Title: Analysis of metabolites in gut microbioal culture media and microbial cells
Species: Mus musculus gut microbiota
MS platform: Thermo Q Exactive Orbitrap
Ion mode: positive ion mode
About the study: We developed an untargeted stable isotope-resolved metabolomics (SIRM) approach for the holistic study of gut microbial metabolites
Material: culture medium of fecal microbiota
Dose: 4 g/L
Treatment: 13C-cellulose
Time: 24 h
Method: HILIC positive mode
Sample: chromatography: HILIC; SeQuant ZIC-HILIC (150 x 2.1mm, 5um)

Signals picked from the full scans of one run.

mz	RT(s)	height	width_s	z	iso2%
84.0814	528	1.2e6	10	-	-
230.1018	528	1.2e6	19	-	-
169.0858	528	1.1e6	66	-	-
229.1181	528	1.1e6	10	-	-
125.1398	528	1.0e6	11	-	-
316.1133	528	8.9e5	11	-	-
503.0496	528	8.2e5	21	-	-
285.0465	528	8.0e5	17	-	-
253.0814	529	5.6e6	10	-	-
245.9919	529	4.5e6	7	-	-
253.0307	529	4.3e6	9	-	-
715.0621	529	3.7e6	24	-	-
228.0975	529	2.8e6	21	1	-
261.0537	529	2.3e6	17	-	-
325.0515	529	2.2e6	9	-	-
240.1491	529	2.0e6	16	-	-
340.0466	529	1.9e6	41	-	-
221.0588	529	1.8e6	10	-	-
264.0533	529	1.8e6	29	-	-
332.9694	529	1.7e6	7	-	-
280.0302	529	1.5e6	11	-	-
497.0589	529	1.5e6	24	-	-
436.1949	529	1.4e6	9	-	-
318.0570	529	1.3e6	7	-	-
383.1441	529	1.2e6	9	-	-
609.3340	529	1.2e6	14	-	-
241.0815	529	1.2e6	24	-	-
342.1290	529	1.2e6	13	-	-
191.1023	529	1.2e6	16	-	-
174.0583	529	1.2e6	9	-	-
277.1391	529	1.1e6	16	-	-
719.0559	529	1.0e6	29	-	-
313.1390	529	8.9e5	7	-	-
319.0953	529	8.6e5	20	-	-
158.0811	529	8.6e5	36	-	-
330.1290	529	8.5e5	37	-	-
289.1865	529	7.6e5	13	-	-
238.0918	529	7.5e5	7	-	-
176.0011	529	7.4e5	14	-	-
258.0970	529	7.2e5	9	-	-
100.1124	529	7.1e5	19	-	-
344.1555	529	7.1e5	17	-	-
288.0839	529	6.9e5	7	-	-
228.0864	529	6.7e5	14	-	-
272.1239	529	5.3e5	17	-	-
74.0607	530	5.7e6	7	-	-
250.1280	530	5.5e6	10	1	22
204.0322	530	4.6e6	7	-	-
328.0516	530	4.6e6	6	-	-
239.0596	530	4.2e6	7	-	-
314.1088	530	3.5e6	10	-	-
106.0502	530	3.5e6	6	-	-
236.0584	530	3.4e6	10	-	-
175.0712	530	3.1e6	9	-	-
263.0148	530	3.1e6	7	-	-
149.0233	530	3.0e6	6	-	-
255.1448	530	2.9e6	9	-	-
234.0970	530	2.8e6	11	-	-
289.0958	530	2.4e6	7	-	-
199.0710	530	2.3e6	9	-	-
278.5995	530	2.3e6	13	-	-
271.0921	530	2.3e6	10	-	-
132.0114	530	2.1e6	9	-	-
283.0407	530	2.1e6	10	-	-
197.0555	530	2.0e6	7	-	-
284.0250	530	1.9e6	6	-	-
231.1832	530	1.9e6	9	-	-
257.0701	530	1.9e6	7	-	-
265.0218	530	1.8e6	6	-	-
243.9765	530	1.8e6	4	-	-
316.1408	530	1.7e6	7	-	-
434.1879	530	1.7e6	11	-	-
317.9951	530	1.7e6	11	-	-
204.1172	530	1.5e6	11	-	-
284.0791	530	1.5e6	9	-	-
168.0665	530	1.5e6	11	-	-
172.0603	530	1.5e6	7	-	-
262.0199	530	1.4e6	11	-	-
158.0269	530	1.4e6	93	-	-
287.0690	530	1.4e6	13	-	-
243.0972	530	1.3e6	13	-	-
171.1489	530	1.3e6	24	-	-
122.0271	530	1.3e6	9	-	-
114.0916	530	1.3e6	13	-	-
236.1123	530	1.2e6	11	-	-
391.1452	530	1.1e6	9	-	-
234.0428	530	1.1e6	9	-	-
292.0949	530	1.1e6	9	-	-
219.0431	530	1.1e6	6	-	-
299.9482	530	9.3e5	6	-	-
246.0428	530	8.7e5	14	-	-
279.6033	530	8.6e5	9	-	-
289.1027	530	8.6e5	16	-	-
241.1291	530	7.4e5	11	-	-
239.0657	530	5.4e5	9	-	-
317.9587	532	5.1e6	7	-	-
144.0654	532	4.6e6	9	-	-
306.0748	532	4.1e6	7	1	-
245.1128	532	4.0e6	9	-	-
202.0708	532	4.0e6	9	-	-
631.2740	532	4.0e6	7	1	-
224.1126	532	3.7e6	7	-	-
133.0318	532	3.6e6	9	-	-
217.0818	532	2.9e6	7	-	-
184.0604	532	2.9e6	7	-	-
248.1601	532	2.8e6	10	-	-
210.0613	532	2.6e6	6	-	-
180.0765	532	2.6e6	9	-	-
265.0302	532	2.6e6	11	-	-
186.0759	532	2.4e6	11	-	-
255.0970	532	2.4e6	9	-	-
284.1235	532	2.4e6	9	-	-
247.0380	532	2.4e6	6	-	-
227.1024	532	2.4e6	34	-	-
147.0302	532	2.1e6	27	-	-
162.0218	532	2.1e6	6	-	-
100.0220	532	2.1e6	10	-	-
179.0448	532	2.0e6	6	-	-
150.0582	532	1.9e6	10	-	-
148.0226	532	1.7e6	26	-	-
233.1897	532	1.5e6	9	-	-
177.0327	532	1.5e6	58	-	-
288.1183	532	1.5e6	11	-	-
347.1551	532	1.4e6	7	-	-
266.0144	532	1.4e6	7	-	-
299.0726	532	1.4e6	4	-	-
332.1445	532	1.3e6	14	-	-
267.0372	532	1.3e6	7	-	-
189.9989	532	1.2e6	4	-	-
261.1079	532	1.2e6	31	-	-
181.1332	532	1.2e6	9	-	-
231.1334	532	1.1e6	7	-	-
214.0821	532	1.1e6	7	-	-
268.1763	532	1.1e6	11	-	-
301.0861	532	1.1e6	14	-	-
241.0750	532	9.7e5	6	-	-
257.1878	532	9.2e5	9	-	-
131.1179	532	9.2e5	34	-	-
347.2279	532	9.0e5	10	-	-
277.1025	532	8.7e5	14	-	-
429.2026	532	8.7e5	11	-	-
261.1439	532	8.2e5	9	-	-
247.0921	532	8.1e5	16	-	-
205.0817	532	7.6e5	4	-	-
359.1552	532	6.8e5	7	-	-
283.1394	532	6.5e5	9	-	-
163.1229	532	5.7e5	14	-	-
101.0601	533	5.5e6	13	-	-
548.2371	533	4.2e6	10	1	-
210.0429	533	3.7e6	13	-	-
262.1216	533	3.5e6	9	-	-
151.1229	533	3.5e6	11	-	-
209.0917	533	3.2e6	14	-	-
193.0318	533	3.2e6	9	-	-
131.0451	533	2.6e6	6	-	-
244.0925	533	2.6e6	10	-	-
208.9935	533	2.1e6	7	-	-
136.1120	533	2.1e6	9	-	-
180.0145	533	1.7e6	7	-	-
373.1709	533	1.7e6	11	-	-
76.0949	533	1.5e6	17	-	-
191.0772	533	1.2e6	6	-	-
215.0848	533	1.2e6	9	-	-
158.1650	533	1.1e6	23	-	-
161.0919	533	1.0e6	7	-	-
118.9621	533	9.9e5	7	-	-
73.0849	533	9.3e5	21	-	-
273.0898	533	9.0e5	11	-	-
136.9725	533	8.7e5	9	-	-
311.1235	533	8.3e5	33	-	-
167.1542	533	6.8e5	10	-	-
241.1179	533	6.7e5	19	-	-
285.1074	533	6.5e5	7	-	-
167.1178	533	6.3e5	19	-	-
227.0189	533	4.9e5	7	-	-
389.1659	535	2.2e6	10	-	-
203.1388	535	2.0e6	17	-	-
333.2126	535	1.7e6	13	-	-
110.0716	535	1.5e6	10	-	-
268.0302	535	1.2e6	11	-	-
272.1598	535	1.2e6	10	-	-
291.1545	535	1.1e6	7	-	-
266.1231	535	7.9e5	14	-	-
366.1316	535	7.6e5	7	-	-
221.1646	535	7.3e5	6	-	-
231.0908	535	7.2e5	11	-	-
285.1439	535	6.7e5	7	-	-
158.1538	536	2.4e6	17	-	-
529.2719	536	7.5e5	10	-	-
254.1018	536	5.5e5	10	-	-
111.0555	536	5.3e5	10	-	-
144.0113	536	4.8e5	30	-	-
92.0620	538	5.1e6	4	-	-
373.1822	538	2.1e6	10	1	-
454.1955	538	7.7e5	7	-	-
857.3968	538	7.7e5	13	-	-
429.7042	538	5.4e5	4	-	-
244.0269	539	1.2e6	7	-	-
149.0266	539	1.1e6	9	-	-
171.9884	539	5.4e5	7	-	-
